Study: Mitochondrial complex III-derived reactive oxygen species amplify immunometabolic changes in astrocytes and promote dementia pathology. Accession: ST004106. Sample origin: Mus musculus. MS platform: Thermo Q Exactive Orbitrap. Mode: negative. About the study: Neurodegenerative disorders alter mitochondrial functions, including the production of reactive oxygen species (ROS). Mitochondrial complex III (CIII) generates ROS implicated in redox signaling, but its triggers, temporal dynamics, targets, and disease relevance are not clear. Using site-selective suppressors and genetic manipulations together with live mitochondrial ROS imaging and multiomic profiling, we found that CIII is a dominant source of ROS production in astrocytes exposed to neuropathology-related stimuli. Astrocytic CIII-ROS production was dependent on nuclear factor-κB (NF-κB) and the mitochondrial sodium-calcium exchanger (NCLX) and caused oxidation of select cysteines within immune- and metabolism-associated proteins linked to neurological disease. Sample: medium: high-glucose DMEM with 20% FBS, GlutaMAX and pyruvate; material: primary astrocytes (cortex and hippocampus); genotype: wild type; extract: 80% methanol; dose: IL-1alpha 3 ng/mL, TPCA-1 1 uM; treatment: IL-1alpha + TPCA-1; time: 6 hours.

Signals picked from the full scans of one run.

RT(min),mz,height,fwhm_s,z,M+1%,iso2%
2.59,141.017,2.2e6,61,-,-,-
2.65,187.007,1.3e6,9,1,8,5
2.65,143.108,9.1e5,20,1,8,-
2.65,498.289,4.2e5,19,1,31,-
2.74,141.017,2.3e6,7,-,-,-
2.89,242.176,8.3e5,7,1,12,-
2.89,129.092,4.9e5,7,1,8,-
3.18,112.986,2.0e7,21,1,2,-
3.39,129.056,2.4e6,40,1,7,1
3.39,146.966,8.0e5,31,-,-,-
3.72,98.949,5.2e5,13,-,-,-
3.74,141.017,2.7e6,54,-,-,-
3.96,141.017,2.7e6,20,-,-,-
4.07,168.066,2.0e6,8,-,-,-
4.18,168.066,2.6e6,13,1,9,1
4.45,353.049,7.2e6,18,1,20,4
4.49,172.098,5.0e5,21,1,8,-
4.69,111.020,9.5e5,19,1,5,-
4.80,192.066,4.3e5,19,1,12,-
5.14,209.045,5.4e5,15,1,11,-
5.18,190.054,4.1e5,15,-,-,-
5.27,178.051,1.8e6,15,1,9,-
5.27,121.030,4.9e5,5,-,-,-
5.38,134.047,6.7e5,9,-,-,-
5.45,134.047,8.2e5,12,1,6,-
5.74,112.052,2.3e6,14,1,5,-
6.09,146.966,9.7e5,7,-,-,-
6.35,135.031,1.4e6,16,1,6,-
6.61,192.033,1.6e6,14,1,6,4
6.61,112.999,6.7e5,206,-,-,-
6.63,155.002,5.4e5,25,-,-,-
6.65,141.017,5.6e6,269,-,-,-
6.65,146.966,2.7e6,6,-,-,-
6.67,164.071,4.2e7,7,1,10,-
6.67,103.040,6.6e5,15,1,5,-
6.69,246.074,6.2e5,19,1,14,-
6.69,124.040,6.0e5,96,-,-,-
6.69,179.035,4.9e5,16,1,11,-
6.71,306.083,9.6e5,16,1,21,14
6.71,147.045,7.5e5,14,1,10,-
6.71,388.086,4.3e5,16,1,23,13
6.75,87.009,3.8e6,9,-,-,-
6.75,112.999,6.6e5,5,-,-,-
6.90,87.009,8.9e6,15,1,4,1
6.90,130.082,4.9e5,6,-,-,-
6.96,130.087,7.5e7,13,1,7,-
6.96,212.090,7.3e5,16,1,11,-
6.98,155.001,5.6e5,7,-,-,-
7.00,87.009,6.3e6,7,-,-,-
7.00,132.012,5.4e5,13,-,-,-
7.02,122.025,4.2e5,31,-,-,-
7.04,215.067,5.1e5,21,1,10,-
7.06,155.002,5.7e5,9,-,-,-
7.12,254.080,4.2e5,15,1,11,34
7.14,218.103,1.0e7,15,1,10,1
7.14,124.040,6.7e5,16,-,-,-
7.14,281.099,5.5e5,14,1,11,-
7.18,267.073,5.9e5,15,1,13,-
7.24,101.024,4.1e5,21,-,-,-
7.28,196.072,4.3e5,11,1,10,-
7.31,130.087,6.3e7,5,-,-,-
7.31,155.001,5.7e5,20,-,-,-
7.33,272.099,1.3e6,17,1,16,15
7.33,112.999,7.3e5,66,-,-,-
7.33,127.015,4.3e5,73,-,-,-
7.35,130.051,6.4e5,10,1,6,-
7.37,122.025,4.3e5,15,-,-,-
7.39,128.035,2.2e6,374,-,-,-
7.45,144.066,5.1e5,14,1,6,-
7.47,166.018,1.0e6,14,1,5,5
7.47,181.072,6.5e5,15,1,7,-
7.47,121.050,4.1e5,14,1,5,-
7.49,190.018,5.4e5,16,1,6,5
7.51,155.002,6.0e5,5,-,-,-
7.53,283.028,9.7e5,118,1,15,-
7.58,122.025,4.1e5,25,-,-,-
7.60,181.050,8.1e5,15,1,10,-
7.66,103.040,6.8e5,16,1,5,-
7.66,196.028,4.1e5,13,1,7,4
7.68,203.082,6.1e6,15,1,12,-
7.72,290.055,6.4e5,14,-,-,-
7.72,230.046,5.1e5,18,1,11,5
7.75,148.044,8.5e6,13,1,6,5
7.79,160.061,5.0e5,13,1,7,-
7.87,89.024,4.4e7,5,-,-,-
7.89,243.062,6.3e5,15,1,12,-
7.93,124.040,7.2e5,42,-,-,-
7.96,89.024,8.9e7,6,1,4,1
8.00,231.036,1.6e6,20,-,-,-
8.00,261.046,8.4e5,13,1,15,13
8.00,171.015,5.1e5,20,1,7,16
8.00,201.038,5.0e5,13,1,6,-
8.00,127.015,4.3e5,10,-,-,-
8.02,187.042,2.0e7,13,1,6,1
8.02,186.045,5.1e6,13,1,2,25
8.02,171.027,9.5e5,18,1,6,-
8.02,124.040,7.3e5,5,-,-,-
8.04,89.024,1.2e8,13,1,0,1
8.04,90.028,4.1e6,15,1,1,1
8.12,155.002,6.0e5,19,1,4,-
8.25,101.024,4.5e5,61,-,-,-
8.25,198.074,4.3e5,16,1,7,-
8.27,112.999,7.6e5,113,-,-,-
8.29,258.083,9.4e5,15,1,14,15
8.31,116.072,3.1e7,15,1,6,-
8.31,155.002,6.3e5,6,-,-,-
8.33,127.015,4.1e5,49,-,-,-
8.35,88.004,5.0e5,97,-,-,-
8.37,114.056,2.9e6,14,1,6,-
8.37,122.025,4.4e5,59,-,-,-
8.39,130.087,3.0e6,32,-,-,-
8.45,201.025,8.0e6,227,1,11,15
8.45,146.966,1.8e6,21,-,-,-
8.48,128.035,5.9e6,22,1,6,1
8.48,151.061,9.0e5,15,1,7,-
8.52,151.026,2.0e6,20,1,6,-
8.54,89.024,1.2e7,29,-,-,-
8.65,343.037,4.3e5,87,1,31,29
8.71,187.010,5.5e5,13,-,-,-
8.77,155.002,6.0e5,11,-,-,-
8.82,187.072,4.2e5,16,1,7,-
8.90,143.035,7.9e5,9,1,8,-
8.92,367.105,7.1e6,14,1,13,3
8.92,179.056,4.7e6,17,1,7,1
8.92,141.017,4.0e6,41,-,-,-
8.92,222.134,3.9e6,9,1,10,1
8.92,366.108,1.9e6,14,-,-,-
8.92,360.130,1.1e6,11,1,17,3
8.92,113.024,1.1e6,20,1,7,-
8.92,101.024,9.0e5,34,-,-,-
8.92,161.045,8.7e5,20,1,8,9
8.92,124.040,8.5e5,74,-,-,-
8.92,343.187,6.8e5,9,1,18,3
8.92,155.002,6.1e5,10,-,-,-
8.92,71.014,4.6e5,15,-,-,-
8.94,146.046,3.6e6,11,1,5,1
8.94,326.109,7.2e5,10,1,12,-
8.96,180.066,1.1e7,16,-,-,-
8.98,143.035,7.0e5,16,-,-,-
8.98,262.069,5.6e5,17,1,11,-
9.00,89.024,6.8e6,6,-,-,-
9.00,215.033,5.5e6,24,1,7,33
9.00,242.051,1.7e6,25,1,7,2
9.06,126.905,5.6e5,15,-,-,-
9.08,124.991,5.3e5,18,-,-,-
9.13,189.040,8.4e5,17,1,8,1
9.15,155.002,6.3e5,13,-,-,-
9.24,89.024,3.7e6,5,-,-,-
9.26,155.002,7.2e5,5,-,-,-
9.28,157.036,3.2e6,17,1,4,1
9.36,371.136,8.8e5,12,1,13,4
9.39,181.072,1.1e7,18,1,7,1
9.39,217.048,3.0e6,17,1,6,32
9.39,244.067,8.4e5,16,1,8,2
9.47,155.002,7.6e5,16,-,-,-
9.49,124.040,7.6e5,22,-,-,-
9.60,181.029,4.2e5,11,-,-,-
9.66,141.017,5.3e6,38,1,5,1
9.66,369.120,5.8e5,14,-,-,-
9.66,321.067,4.6e5,15,1,19,15
9.69,124.040,8.3e5,5,-,-,-
9.69,116.928,4.4e5,24,-,-,-
9.73,143.035,4.3e6,9,1,1,-
9.73,71.014,2.8e6,9,-,-,-
9.73,128.010,1.1e6,9,-,-,-
9.75,155.002,1.1e6,14,1,3,-
9.75,88.040,8.0e5,5,-,-,-
9.75,139.984,6.0e5,6,-,-,-
9.76,105.019,1.2e6,7,-,-,-
9.76,398.119,8.5e5,13,1,14,-
9.76,88.004,5.6e5,61,-,-,-
9.76,458.128,5.1e5,12,1,23,11
9.78,359.119,8.5e5,13,1,9,2
9.78,135.045,4.8e5,71,-,-,-
9.78,122.025,4.3e5,59,-,-,-
9.80,89.024,1.5e7,7,-,-,-
9.80,143.035,4.6e6,14,1,1,-
9.80,71.014,2.7e6,9,-,-,-
9.80,131.035,2.0e6,14,-,-,-
9.80,128.010,1.2e6,12,1,4,-
9.80,115.040,4.7e5,64,-,-,-
9.80,496.180,4.5e5,15,1,17,-
9.82,130.087,1.0e6,35,-,-,-
9.82,212.023,6.0e5,11,1,7,-
9.84,316.116,3.7e7,13,1,11,2
9.84,310.114,9.5e6,12,1,13,2
9.84,242.080,9.0e6,12,1,8,1
9.84,130.051,5.1e6,12,1,5,-
9.84,88.040,2.8e6,6,-,-,-
9.84,139.984,1.3e6,7,-,-,-
9.84,292.072,8.9e5,15,1,9,38
9.84,573.219,8.8e5,12,1,20,5
9.84,302.101,6.7e5,13,1,9,-
9.84,189.088,6.5e5,12,1,9,-
9.84,369.109,5.5e5,29,-,-,-
9.86,310.125,8.8e6,15,1,11,2
9.90,130.062,6.8e6,15,1,5,-
9.90,139.984,1.5e6,12,-,-,-
9.94,88.040,5.5e6,6,-,-,-
9.94,387.165,2.7e6,15,1,12,2
